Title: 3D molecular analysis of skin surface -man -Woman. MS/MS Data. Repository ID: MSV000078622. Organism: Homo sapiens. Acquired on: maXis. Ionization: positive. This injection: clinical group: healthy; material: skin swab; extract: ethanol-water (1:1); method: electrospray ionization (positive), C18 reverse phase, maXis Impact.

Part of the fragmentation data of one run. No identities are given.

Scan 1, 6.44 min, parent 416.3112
mz|relative abundance %
109.103|14
109.973|12
129.094|18
136.041|17
163.189|15
204.975|10
205.123|15
227.061|12
263.193|15
270.288|12
280.888|11
290.781|12
293.913|9
297.279|100
297.353|10
298.281|25
299.283|11
302.206|9
326.375|9
329.149|12
333.133|25
334.150|14
337.128|11
337.187|14
359.978|15
373.029|13
377.207|10
382.711|18
392.833|13
399.877|13
403.782|10
410.891|13
414.294|10
414.350|11

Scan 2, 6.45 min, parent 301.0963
mz|relative abundance %
103.075|27
248.241|100
258.248|94
283.050|77
285.288|94
299.190|52

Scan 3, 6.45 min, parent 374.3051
mz|relative abundance %
183.217|25
206.124|20
208.227|45
252.264|34
255.219|28
266.850|36
278.289|25
283.261|64
284.260|23
285.153|35
288.916|36
289.146|25
294.923|30
307.257|25
323.737|10
337.914|53
338.344|66
339.342|23
349.126|25
354.306|25
356.339|32
357.354|58
367.358|29
371.228|20
371.781|25
372.018|25
372.167|45
372.348|100
372.391|31

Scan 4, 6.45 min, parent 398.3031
mz|relative abundance %
102.871|63
132.859|8
164.184|44
230.169|75
240.190|48
270.969|52
277.086|49
277.944|44
283.271|74
289.044|77
291.822|34
294.927|67
297.289|53
298.939|37
309.286|100
310.282|96
310.343|52
311.295|56
314.926|26
315.007|44
319.302|42
330.978|44
339.160|71
339.188|47
342.141|29
352.178|53
358.175|70
359.170|40
380.344|12
396.343|60

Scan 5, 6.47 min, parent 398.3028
mz|relative abundance %
109.105|33
125.969|46
133.097|14
174.082|29
301.135|35
309.279|100
310.285|68
310.313|41
317.169|53
320.285|39
322.132|40
331.206|32
339.154|50
352.825|28
357.151|29
359.215|31
396.291|44
396.349|51

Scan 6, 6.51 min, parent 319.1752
mz|relative abundance %
150.014|58
189.000|26
231.061|47
239.073|61
277.206|73
277.892|53
317.173|100
317.239|56

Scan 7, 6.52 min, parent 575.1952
mz|relative abundance %
117.094|70
133.079|67
148.087|65
152.082|75
153.095|84
203.979|70
215.047|56
215.100|54
239.088|71
257.258|56
260.929|97
270.985|56
289.173|60
292.200|54
307.153|78
324.731|71
329.099|64
347.697|54
348.075|84
351.817|87
371.147|67
395.896|51
418.461|94
429.314|49
455.343|56
457.197|76
461.868|83
465.021|51
469.926|81
472.224|100
495.332|64
509.328|62
526.304|76
567.430|65
573.328|60
573.373|56

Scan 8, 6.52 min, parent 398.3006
mz|relative abundance %
80.053|19
95.095|34
97.106|38
121.110|36
149.111|36
154.819|28
179.186|30
199.010|26
207.104|35
217.121|31
221.139|25
227.109|38
227.875|24
245.971|37
260.958|34
264.127|66
271.153|24
278.137|32
288.071|28
288.997|37
294.962|26
295.191|21
299.187|33
309.282|100
310.272|29
310.303|24
325.061|45
334.183|46
339.160|22
339.915|18
349.157|40
352.115|33
357.291|31
365.150|19
368.134|52
383.962|21

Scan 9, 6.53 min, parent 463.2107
mz|relative abundance %
84.932|49
161.973|72
268.932|77
283.258|47
327.037|100
329.239|60
330.031|75
344.192|91
362.861|53
364.261|45
365.146|47
376.929|77
377.934|75
380.092|47
385.727|81
387.159|98
391.206|81
396.902|62
397.184|68
401.160|45
410.194|60
415.904|51
418.343|79
422.137|74
424.147|68
434.247|72
437.155|85
437.200|66
443.238|77
452.266|62
452.300|74
455.237|74
461.250|77
461.299|70
461.406|60

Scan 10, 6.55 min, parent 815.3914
mz|relative abundance %
155.071|71
262.983|66
273.122|64
281.182|73
287.153|55
288.929|63
315.177|70
316.291|63
331.213|70
340.932|70
349.178|88
371.167|79
395.223|63
416.326|100
419.491|88
435.217|70
459.015|73
464.291|70
479.251|64
480.959|82
525.094|71
528.204|66
551.301|70
577.251|70
608.855|70
623.963|70
646.345|68
664.902|59
691.973|98
729.424|75
733.126|55
762.423|59
772.943|70
796.573|57
811.940|70
813.580|61

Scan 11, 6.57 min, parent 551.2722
mz|relative abundance %
76.885|45
111.042|55
127.038|64
127.110|78
200.098|55
215.091|46
218.084|66
239.131|54
243.120|54
247.202|67
272.130|58
287.151|72
303.144|90
317.084|66
318.261|78
331.169|69
349.193|63
357.012|52
384.301|72
399.252|55
402.863|48
409.259|46
414.979|51
440.076|58
446.932|58
465.241|100
467.256|52
473.023|48
479.259|54
481.444|66
484.002|48
527.989|81
529.225|49
541.078|66
549.135|49
549.363|52

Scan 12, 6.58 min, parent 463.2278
mz|relative abundance %
111.044|46
153.090|81
188.073|83
236.210|62
245.066|48
268.958|60
271.923|57
281.045|67
336.854|73
342.079|10
357.245|52
371.240|79
375.205|100
389.711|75
397.178|65
401.179|57
402.468|59
405.191|17
419.316|54
420.674|67
423.102|59
423.859|73
424.216|54
424.265|65
425.176|41
440.172|56
442.479|41
459.411|33
459.864|22
461.307|60

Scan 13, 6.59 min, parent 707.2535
mz|relative abundance %
128.950|40
133.086|34
140.871|33
150.013|42
169.085|46
175.089|34
186.989|52
213.125|48
235.205|34
239.086|38
265.176|38
274.076|33
288.155|51
350.027|44
357.990|49
375.254|42
384.957|44
386.082|34
411.294|34
432.122|41
433.504|39
465.243|39
475.845|43
475.927|47
567.036|34
579.332|42
583.492|42
587.418|100
588.208|41
588.417|75
589.405|60
601.438|47
619.324|38
622.383|47
703.088|51
705.423|63

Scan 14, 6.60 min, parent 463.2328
mz|relative abundance %
111.044|44
215.079|46
221.050|78
239.143|92
257.194|94
257.932|49
279.074|70
287.207|62
291.166|71
306.305|59
351.186|41
357.885|60
377.183|63
377.215|54
383.143|71
389.974|25
390.761|25
391.209|70
392.226|63
395.191|54
410.862|49
415.182|100
419.128|68
422.226|56
427.517|65
435.392|62
442.768|76
455.305|52
460.470|19
461.102|57

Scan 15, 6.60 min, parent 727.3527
mz|relative abundance %
112.045|46
148.965|53
199.097|45
199.123|74
227.199|55
246.133|62
249.189|44
277.086|45
291.316|42
313.198|58
336.927|60
339.020|47
366.059|41
375.204|42
392.202|56
418.900|59
459.219|58
463.254|68
473.335|59
491.226|47
509.287|42
543.385|40
589.802|40
594.858|67
627.472|49
641.337|42
644.211|54
649.447|83
663.353|46
671.300|41
696.440|88
724.337|47
724.412|65
724.498|100
724.905|55
725.340|47

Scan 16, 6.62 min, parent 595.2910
mz|relative abundance %
142.062|64
156.079|66
171.063|52
214.135|61
227.130|66
269.069|50
287.143|78
303.041|89
304.147|70
304.938|98
347.178|77
348.168|73
362.940|67
385.809|62
386.184|58
395.171|66
402.999|66
407.277|61
410.262|62
419.214|100
421.384|55
450.342|72
455.114|52
457.222|69
470.255|77
476.953|89
504.202|56
509.263|91
517.371|70
524.105|64
537.317|67
541.782|52
553.855|58
558.821|88
575.302|53
593.311|77

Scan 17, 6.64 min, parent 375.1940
mz|relative abundance %
135.008|40
137.134|72
169.186|26
204.016|50
283.268|50
284.270|47
334.161|56
357.231|28
372.345|100
373.064|35
373.118|35
373.198|59
373.348|46
375.192|33

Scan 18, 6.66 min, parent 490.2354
mz|relative abundance %
149.059|48
174.029|55
188.098|72
197.783|65
217.112|41
225.977|50
232.124|59
300.869|48
309.203|52
309.763|45
327.213|40
331.221|50
332.344|46
338.240|56
341.994|52
375.238|49
383.159|56
393.887|46
407.189|48
435.227|56
451.161|40
451.343|51
451.906|40
453.358|42
457.309|66
463.241|46
469.826|41
474.375|42
475.363|41
479.324|42
479.819|70
487.229|60
487.298|76
487.355|100
487.829|52
488.352|59

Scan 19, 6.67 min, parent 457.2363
mz|relative abundance %
152.082|63
217.112|53
232.130|100
248.976|59
257.253|63
261.035|56
263.112|52
277.165|53
281.078|58
298.172|75
301.276|71
315.177|45
316.227|67
320.053|49
323.169|60
339.222|75
351.895|59
362.224|86
373.224|77
373.721|63
377.195|45
380.162|75
409.239|47
414.201|62
415.194|52
419.344|52
432.242|75
440.117|51
446.326|60
454.278|48
454.344|78
454.772|52
455.275|58
455.334|49

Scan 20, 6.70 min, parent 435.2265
mz|relative abundance %
123.124|57
131.003|49
132.106|57
151.967|50
188.101|33
206.914|55
212.948|36
213.213|32
232.127|60
233.071|66
243.151|46
254.145|55
277.106|35
277.156|54
285.164|53
301.269|35
311.292|43
313.297|39
314.301|38
316.723|35
340.197|100
351.193|66
378.340|38
395.231|38
402.244|54
402.759|60
403.258|82
410.234|47
410.822|40
415.198|33
418.351|39
424.306|54
432.392|95
432.772|34
433.123|48

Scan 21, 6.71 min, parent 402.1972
mz|relative abundance %
176.993|53
189.043|49
221.142|50
257.973|57
281.195|47
283.263|34
299.965|46
307.669|60
318.205|57
325.182|52
326.274|32
338.991|52
356.287|31
363.255|41
375.960|50
378.232|54
391.769|100
398.195|31
399.240|47
399.316|63
399.351|33
399.357|44
399.747|65
400.147|37
400.191|32
400.243|44
400.343|35
400.426|31

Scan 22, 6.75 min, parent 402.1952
mz|relative abundance %
200.960|48
265.214|37
297.142|55
297.334|7
298.148|52
318.922|13
332.957|48
363.713|66
367.995|64
382.267|42
399.248|58
399.320|84
400.318|100

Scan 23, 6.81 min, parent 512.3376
mz|relative abundance %
97.098|15
111.118|27
166.094|32
203.178|29
216.049|30
227.019|30
239.145|30
254.888|7
257.250|46
293.054|32
301.273|26
301.777|20
327.210|26
331.963|28
353.277|25
383.182|19
385.191|11
393.413|32
394.171|23
415.238|25
424.962|35
451.360|19
453.171|23
469.196|28
471.201|27
475.311|23
491.190|28
494.145|23
495.388|100
496.394|23
497.412|29
500.006|28
506.121|23
507.214|12
509.296|20
510.289|32

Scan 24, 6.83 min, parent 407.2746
mz|relative abundance %
124.084|36
127.854|22
133.091|83
135.005|36
149.806|20
151.100|35
177.107|45
195.125|30
199.066|32
214.779|35
221.142|48
231.218|5
239.148|68
239.774|11
240.157|28
241.166|38
246.914|30
257.253|100
270.975|26
301.269|38
307.166|43
325.214|31
337.190|30
341.119|22
352.907|19
361.947|23
364.192|34
365.191|35
369.138|36
369.230|50
371.033|42
377.207|34
387.808|11
389.267|19

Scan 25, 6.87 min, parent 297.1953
mz|relative abundance %
82.905|52
100.857|45
111.082|36
111.132|28
117.092|52
123.115|29
125.099|49
125.133|20
135.045|54
158.959|43
160.140|55
179.176|21
181.208|17
182.018|30
184.202|72
188.030|26
211.114|38
213.943|49
229.069|36
233.232|51
235.245|25
240.237|47
250.130|31
251.195|51
257.247|80
263.290|46
266.052|33
268.746|55
275.254|100
278.213|60
279.233|34
294.258|32
295.166|39
295.224|55
295.283|47
297.194|91

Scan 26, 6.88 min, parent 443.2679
mz|relative abundance %
77.940|34
121.103|51
145.001|60
147.142|34
219.179|61
225.980|64
252.935|55
273.066|45
274.070|49
287.089|37
292.237|61
295.266|48
309.273|55
309.305|76
344.265|63
363.312|67
373.856|58
374.988|48
376.971|84
383.180|69
385.170|57
386.176|54
402.220|46
402.919|30
428.102|69
430.783|9
441.116|42
441.239|49
441.283|100
443.271|42

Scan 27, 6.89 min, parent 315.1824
mz|relative abundance %
95.054|67
109.103|60
134.998|55
146.941|91
150.062|59
157.025|66
203.945|78
231.064|66
233.895|53
246.061|100
295.197|50
295.881|93
296.292|91
297.228|28
313.205|40

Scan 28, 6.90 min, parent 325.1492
mz|relative abundance %
100.993|70
107.053|76
118.115|11
119.086|78
129.948|48
171.130|93
181.061|67
215.196|61
216.207|59
253.018|85
254.784|44
259.068|48
261.273|78
262.990|93
267.189|48
269.133|89
270.144|100
285.274|67
288.122|65
303.304|61
310.272|57
323.269|81
323.391|43

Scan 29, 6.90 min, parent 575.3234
mz|relative abundance %
101.063|83
232.124|100
234.925|73
243.120|78
245.958|83
248.967|86
271.103|88
280.209|86
283.265|47
378.221|75
380.399|92
401.235|46
447.197|71
454.864|53
469.309|53
475.455|61
484.169|41
487.946|46
491.509|53
506.879|71
509.238|59
519.233|42
520.576|49
525.350|68
538.813|71
551.773|63
552.638|66
562.841|70
572.233|56
572.442|63
572.666|76
573.334|54
573.385|54
573.685|47

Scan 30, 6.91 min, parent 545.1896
mz|relative abundance %
133.086|62
142.948|70
171.104|55
179.122|92
188.084|89
226.959|100
230.142|61
240.234|37
265.098|45
285.177|56
318.354|50
324.957|61
335.253|47
345.241|62
346.959|34
373.852|52
376.670|45
385.223|47
386.474|89
441.321|41
465.375|83
468.766|36
481.222|64
489.178|59
497.207|55
498.500|97
509.302|92
509.781|70
510.298|45
523.067|58
523.281|36
527.391|77
539.368|81
542.645|81
543.224|37
543.275|47

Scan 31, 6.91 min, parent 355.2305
mz|relative abundance %
95.034|38
130.969|37
189.128|51
204.232|34
224.138|35
224.896|28
267.264|46
274.106|50
281.186|34
286.264|36
294.292|18
295.278|42
306.240|24
313.288|46
313.706|13
314.090|34
314.294|28
331.314|100
332.305|33
333.310|19
339.240|35
346.370|24
353.164|40
353.240|54
353.276|54
353.352|12

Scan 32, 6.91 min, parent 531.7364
mz|relative abundance %
76.062|37
128.086|68
142.059|84
302.227|43
309.273|48
334.809|57
359.129|39
359.774|40
365.142|49
368.023|36
393.176|37
401.885|39
409.298|33
412.308|36
418.310|62
428.350|51
434.973|49
448.836|40
451.323|37
459.339|50
459.941|42
463.002|39
469.315|54
469.352|44
495.346|51
513.387|37
517.172|39
517.330|36
520.812|56
526.108|37
528.309|100
529.802|47

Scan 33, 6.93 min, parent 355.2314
mz|relative abundance %
116.093|45
172.045|53
183.212|82
233.220|61
270.979|82
295.283|49
297.283|69
299.090|39
313.283|63
321.311|74
331.152|78
331.298|84
332.306|71
333.953|47
334.834|18
345.426|100
353.156|47
353.270|73
353.350|88

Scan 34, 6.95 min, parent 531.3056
mz|relative abundance %
121.114|52
124.928|71
131.073|68
133.927|55
171.182|55
207.246|53
238.239|73
283.271|82
295.139|48
328.990|100
338.123|90
365.127|76
375.300|39
388.165|79
403.210|63
418.155|39
426.826|37
428.122|42
428.889|73
436.996|71
437.682|45
440.309|39
465.020|50
471.203|77
488.257|56
497.322|85
497.810|56
506.349|53
526.956|48
527.769|45
528.442|55
529.297|48
529.357|71
529.554|48

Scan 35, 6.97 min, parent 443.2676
mz|relative abundance %
147.122|58
153.112|73
155.066|55
191.186|61
230.849|36
255.232|61
266.126|80
269.862|72
273.056|48
277.139|62
288.919|66
305.954|58
318.265|62
337.665|47
354.790|58
373.206|89
385.191|47
413.148|58
434.661|55
441.136|100
441.203|80
441.236|78
441.291|44

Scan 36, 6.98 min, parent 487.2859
mz|relative abundance %
121.912|31
188.095|22
243.157|49
274.897|38
282.846|48
294.165|43
333.190|41
347.129|15
353.262|30
365.134|32
372.948|26
373.929|26
413.849|40
424.179|28
425.384|29
443.765|34
449.797|37
453.298|19
457.221|31
462.175|39
462.226|26
463.228|13
466.807|40
469.356|29
483.284|16
484.299|33
485.188|41
485.262|49
485.351|27
487.290|100

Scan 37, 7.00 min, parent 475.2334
mz|relative abundance %
93.075|35
135.002|48
164.130|18
171.070|27
190.161|29
213.169|31
226.863|15
253.081|40
271.060|48
274.010|22
277.951|25
283.261|33
303.931|28
304.962|25
305.967|27
319.270|28
376.168|41
381.828|20
384.796|30
385.165|22
389.283|35
393.953|29
433.218|17
433.927|25
434.209|20
436.156|25
439.195|29
447.264|19
450.527|33
465.767|43
472.011|46
472.110|22
472.270|31
472.326|38
473.341|100
473.434|22

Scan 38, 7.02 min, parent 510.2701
mz|relative abundance %
97.105|60
136.108|32
149.142|66
166.952|56
221.136|52
226.953|30
227.181|46
256.240|56
262.812|51
295.953|51
311.295|100
311.351|54
312.304|34
313.310|43
327.194|49
337.972|35
356.948|44
361.213|44
393.014|56
403.194|50
411.181|28
425.906|41
429.243|51
430.379|55
431.389|32
442.923|54
443.325|32
445.817|29
449.784|43
473.352|33
487.918|37
488.195|40
507.254|35
507.318|63
507.738|44

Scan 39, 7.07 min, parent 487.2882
mz|relative abundance %
142.940|83
160.979|67
193.128|100
237.171|93
244.229|80
304.282|60
316.935|68
335.198|62
342.252|90
368.798|10
372.902|33
421.266|72
427.218|72
428.223|53
428.361|80
429.193|65
434.163|43
441.170|85
441.893|53
453.285|80
455.347|52
469.231|52
470.343|68
480.422|30
482.667|37
485.109|65
485.206|83
485.280|48

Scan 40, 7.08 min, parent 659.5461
mz|relative abundance %
141.074|68
142.921|49
218.110|51
220.181|53
283.251|53
294.951|63
312.230|78
333.263|60
369.230|59
374.244|65
423.245|59
427.205|63
427.332|53
468.925|57
547.298|62
552.946|46
554.135|46
555.921|47
568.235|50
588.348|85
599.151|69
617.319|60
621.438|57
627.108|59
636.220|62
653.920|100
657.346|75
657.381|57
